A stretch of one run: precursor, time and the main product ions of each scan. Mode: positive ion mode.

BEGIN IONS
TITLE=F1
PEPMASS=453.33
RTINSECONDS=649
187.0361 121
208.8825 169
219.8754 71
226.8934 235
269.8216 67
285.8145 210
287.8314 77
291.8051 161
307.8007 69
308.8077 648
309.8134 121
318.7922 999
325.8105 254
326.8198 153
336.8028 868
359.8174 69
363.7899 141
381.7998 150
END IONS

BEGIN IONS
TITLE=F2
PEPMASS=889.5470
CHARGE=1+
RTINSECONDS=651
69.0705 65
81.0704 26
165.0907 30
461.1935 27
487.2106 138
505.2218 130
506.2229 34
517.2237 228
523.2318 26
533.2185 999
534.2213 211
549.2068 30
551.2257 90
561.2139 244
562.2184 68
593.2394 157
611.2488 63
633.4796 69
END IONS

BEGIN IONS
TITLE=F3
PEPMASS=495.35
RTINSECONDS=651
208.8833 46
226.8934 156
285.8158 137
291.8045 129
308.8070 211
309.8140 109
317.2082 129
318.7919 823
319.7951 111
325.8109 201
326.8164 115
336.8027 999
337.8052 132
354.8118 54
359.8191 49
363.7895 58
381.7996 145
426.7993 50
END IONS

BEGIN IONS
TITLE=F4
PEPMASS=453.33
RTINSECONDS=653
187.0368 218
208.8834 235
226.8932 313
269.8204 97
285.8159 238
287.8313 135
291.8052 212
308.8077 879
309.8152 103
314.8180 112
318.7916 948
325.8104 279
326.8186 220
336.8029 999
359.8166 138
363.7872 147
381.8011 174
453.3362 184
END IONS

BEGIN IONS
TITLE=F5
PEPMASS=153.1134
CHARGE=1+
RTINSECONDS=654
59.0610 140
68.0500 48
70.0658 153
71.0609 139
72.0447 41
83.0606 38
85.0763 97
95.0606 347
97.0763 125
109.0762 132
110.0714 113
111.0795 126
111.0918 325
112.0873 772
126.1032 40
135.0911 43
136.0868 633
153.1131 999
END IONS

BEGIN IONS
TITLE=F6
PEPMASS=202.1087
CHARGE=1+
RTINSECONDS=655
63.9808 98
79.0296 38
93.0453 56
119.0605 40
120.0557 134
121.0636 31
134.0712 43
145.1012 49
159.1171 28
161.0821 999
162.0872 63
179.0923 69
202.1086 134
END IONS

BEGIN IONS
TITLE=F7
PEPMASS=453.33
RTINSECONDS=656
187.0371 140
208.8833 192
226.8935 254
280.8680 95
285.8150 223
287.8315 109
291.8051 180
308.8081 719
309.8157 130
318.7919 999
319.7977 71
325.8118 256
326.8184 189
336.8029 866
359.8174 90
363.7887 154
381.8002 139
453.3346 212
END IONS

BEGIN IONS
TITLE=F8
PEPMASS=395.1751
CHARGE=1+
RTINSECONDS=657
98.0967 999
99.0999 39
182.1536 183
311.1168 521
312.1184 65
END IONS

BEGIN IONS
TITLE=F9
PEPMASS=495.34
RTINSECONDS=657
63.9197 367
208.8829 104
226.8933 133
280.8663 59
285.8155 167
291.8047 144
308.8083 224
309.8146 113
318.7916 915
319.7956 109
325.8097 245
336.8025 999
337.8048 183
343.8212 57
363.7896 148
381.8000 191
426.7956 97
495.3439 180
END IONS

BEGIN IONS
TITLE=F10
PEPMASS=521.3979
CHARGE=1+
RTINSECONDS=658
57.0706 62
63.8844 999
81.0705 69
81.0813 52
181.2152 61
187.0364 138
311.2935 105
521.3971 535
END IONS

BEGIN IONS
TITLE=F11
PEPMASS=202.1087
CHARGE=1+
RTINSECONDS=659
68.0501 21
79.0294 39
93.0451 61
114.9565 40
119.0605 33
120.0556 160
121.0638 46
134.0711 34
145.1012 27
159.1169 29
161.0821 999
162.0871 49
175.0977 21
179.0929 59
202.1086 122
END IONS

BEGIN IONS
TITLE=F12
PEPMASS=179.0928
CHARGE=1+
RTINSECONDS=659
56.0138 190
68.0499 57
95.0607 257
96.0560 32
97.0399 153
97.0766 61
105.0701 26
107.0604 21
110.0713 60
122.0714 20
136.0866 89
137.0821 999
138.0859 32
138.1022 95
149.1196 21
155.9751 25
161.1324 34
179.0926 151
END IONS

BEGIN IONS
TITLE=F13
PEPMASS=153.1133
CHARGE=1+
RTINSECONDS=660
58.0657 64
59.0610 152
64.0155 319
64.0191 71
68.0500 130
70.0658 198
71.0608 146
85.0764 143
95.0607 382
97.0763 107
109.0763 108
110.0714 189
111.0798 120
111.0917 367
112.0872 859
135.0912 64
136.0867 618
153.1132 999
END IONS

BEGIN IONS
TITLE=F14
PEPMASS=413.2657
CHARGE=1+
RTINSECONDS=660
81.0703 784
93.0700 660
95.0858 999
107.0861 722
109.1009 525
121.1011 923
133.1015 634
302.7223 520
353.2456 903
END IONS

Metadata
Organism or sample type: Euphorbiaceae
Acquired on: Q-Exactive Plus
Preparation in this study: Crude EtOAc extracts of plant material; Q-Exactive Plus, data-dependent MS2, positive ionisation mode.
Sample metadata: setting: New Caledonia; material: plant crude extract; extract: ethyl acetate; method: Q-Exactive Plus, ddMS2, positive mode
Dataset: New Caledonian Euphorbiaceae part1
Tags: euphorbiaceae, new-caledonia
